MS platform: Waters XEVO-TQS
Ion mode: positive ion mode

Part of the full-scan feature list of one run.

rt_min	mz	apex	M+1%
8.96	319.454	1.3e7	-
8.96	318.750	1.2e7	-
8.99	285.325	1.6e7	-
8.99	695.348	1.4e7	-
9.01	285.069	1.9e7	-
9.01	393.217	1.7e7	-
9.01	279.178	1.7e7	-
9.01	679.983	1.7e7	-
9.01	285.133	1.6e7	-
9.01	284.941	1.5e7	-
9.01	284.877	1.4e7	-
9.02	82.644	3.9e7	-
9.02	55.040	3.1e7	-
9.02	72.717	2.7e7	-
9.02	163.080	1.7e7	-
9.02	277.193	1.6e7	-
9.02	173.070	1.6e7	-
9.02	285.389	1.6e7	-
9.02	277.449	1.5e7	-
9.02	163.336	1.5e7	-
9.02	285.005	1.5e7	-
9.02	630.558	1.5e7	-
9.04	111.335	5.2e7	-
9.04	326.562	5.0e7	-
9.04	83.028	4.7e7	-
9.04	82.836	4.7e7	-
9.04	83.156	4.6e7	-
9.04	82.964	4.6e7	-
9.04	83.220	4.4e7	-
9.04	115.050	4.3e7	-
9.04	115.178	4.1e7	-
9.04	114.857	3.9e7	-
9.04	83.284	3.8e7	-
9.04	54.912	3.6e7	-
9.04	142.780	2.9e7	-
9.04	73.165	2.7e7	-
9.04	110.503	2.6e7	-
9.04	72.589	2.2e7	-
9.04	54.592	1.8e7	-
9.04	73.357	1.7e7	-
9.04	673.837	1.7e7	-
9.04	230.512	1.5e7	-
9.06	110.631	5.0e7	-
9.06	114.986	4.2e7	-
9.06	114.921	3.9e7	-
9.06	143.036	3.2e7	-
9.06	142.972	3.1e7	-
9.06	72.909	3.1e7	-
9.06	83.348	3.1e7	-
9.06	143.100	3.0e7	-
9.06	143.228	2.9e7	-
9.06	73.229	2.9e7	-
9.06	73.101	2.9e7	-
9.06	54.784	2.9e7	-
9.06	115.370	2.9e7	-
9.06	142.651	2.9e7	-
9.06	155.459	2.8e7	-
9.06	158.085	2.8e7	-
9.06	55.232	2.8e7	-
9.06	72.845	2.8e7	-
9.06	143.292	2.7e7	-
9.06	88.984	2.6e7	-
9.06	142.715	2.6e7	-
9.06	142.587	2.4e7	-
9.06	88.920	2.3e7	-
9.06	88.792	2.1e7	-
9.06	88.664	1.9e7	-
9.06	154.499	1.8e7	-
9.06	97.246	1.8e7	-
9.06	97.053	1.8e7	-
9.06	157.253	1.7e7	-
9.06	162.888	1.6e7	-
9.06	300.949	1.5e7	-
9.07	154.691	5.8e7	-
9.07	154.627	5.7e7	-
9.07	186.582	5.3e7	-
9.07	187.479	4.7e7	-
9.07	154.563	4.7e7	-
9.07	115.114	4.6e7	-
9.07	82.900	4.5e7	-
9.07	155.395	4.2e7	-
9.07	110.567	4.1e7	-
9.07	174.735	3.8e7	-
9.07	111.399	3.5e7	-
9.07	114.793	3.5e7	-
9.07	54.976	3.1e7	-
9.07	55.104	3.1e7	-
9.07	54.848	3.1e7	-
9.07	143.164	3.1e7	-
9.07	187.543	2.9e7	-
9.07	72.973	2.8e7	-
9.07	54.720	2.8e7	-
9.07	328.675	2.7e7	-
9.07	72.653	2.6e7	-
9.07	89.112	2.5e7	-
9.07	55.296	2.4e7	-
9.07	159.238	2.4e7	-
9.07	157.765	2.4e7	-
9.07	54.656	2.3e7	-
9.07	73.293	2.2e7	-
9.07	89.304	2.1e7	-
9.07	89.240	2.1e7	-
9.07	328.803	2.0e7	-
9.07	96.797	2.0e7	-
9.07	329.251	1.9e7	-
9.07	329.123	1.9e7	-
9.07	156.996	1.9e7	-
9.07	155.524	1.8e7	-
9.07	115.434	1.8e7	-
9.07	111.463	1.6e7	-
9.07	55.360	1.6e7	-
9.07	173.198	1.5e7	-
9.09	82.708	4.4e7	-
9.09	175.120	4.2e7	-
9.09	115.306	3.7e7	-
9.09	174.671	3.7e7	-
9.09	55.168	3.3e7	-
9.09	117.867	3.2e7	-
9.09	144.124	3.1e7	-
9.09	73.037	3.1e7	-
9.09	142.908	2.9e7	-
9.09	114.665	2.9e7	-
9.09	144.957	2.8e7	-
9.09	144.893	2.8e7	-
9.09	145.213	2.7e7	-
9.09	72.781	2.7e7	-
9.09	159.174	2.6e7	-
9.09	144.765	2.5e7	-
9.09	158.790	2.3e7	-
9.09	143.612	2.3e7	-
9.09	143.356	2.2e7	-
9.09	158.341	2.2e7	-
9.09	329.379	2.1e7	-
9.09	328.931	2.0e7	-
9.09	144.381	2.0e7	-
9.09	82.516	2.0e7	-
9.09	329.187	1.9e7	-
9.09	130.163	1.9e7	-
9.09	96.989	1.9e7	-
9.09	96.861	1.8e7	-
9.09	328.995	1.8e7	-
9.09	279.306	1.7e7	-
9.09	676.270	1.5e7	-
9.11	328.547	5.4e7	-
9.11	115.242	4.3e7	-
9.11	174.863	4.2e7	-
9.11	117.995	3.8e7	-
9.11	118.188	3.5e7	-
9.11	82.580	3.1e7	-
9.11	144.060	3.0e7	-
9.11	144.188	2.8e7	-
9.11	143.996	2.7e7	-
9.11	143.676	2.5e7	-
9.11	114.601	2.5e7	-
9.11	144.829	2.4e7	-
9.11	145.277	2.4e7	-
9.11	158.854	2.4e7	-
9.11	118.380	2.3e7	-
9.11	158.726	2.3e7	-
9.11	159.302	2.3e7	-
9.11	89.176	2.3e7	-
9.11	88.728	2.2e7	-
9.11	145.341	2.2e7	-
9.11	159.366	2.1e7	-
9.11	175.504	2.0e7	-
9.11	162.952	1.9e7	-
9.11	217.064	1.8e7	-
9.11	163.144	1.8e7	-
9.11	163.208	1.7e7	-
9.12	83.092	4.7e7	-
9.12	175.184	4.4e7	-
9.12	82.772	4.3e7	-
9.12	175.248	4.3e7	-
9.12	174.927	4.1e7	-
9.12	174.991	4.1e7	-
9.12	328.611	3.5e7	-
9.12	114.729	3.2e7	-
9.12	159.110	3.0e7	-
9.12	158.982	2.7e7	-
9.12	157.957	2.6e7	-
9.12	157.637	2.3e7	-
9.12	58.691	2.1e7	-
9.12	329.059	2.0e7	-
9.12	143.548	2.0e7	-
9.12	328.867	2.0e7	-
9.12	159.430	1.8e7	-
9.12	97.182	1.8e7	-
9.12	187.607	1.8e7	-
9.14	132.085	5.1e7	-
9.14	175.312	4.1e7	-
9.14	174.799	3.7e7	-
9.14	142.844	3.0e7	-
9.14	143.868	3.0e7	-
9.14	143.932	2.8e7	-
9.14	158.149	2.7e7	-
9.14	145.149	2.7e7	-
9.14	145.021	2.7e7	-
9.14	158.213	2.6e7	-
9.14	159.046	2.6e7	-
9.14	144.252	2.5e7	-
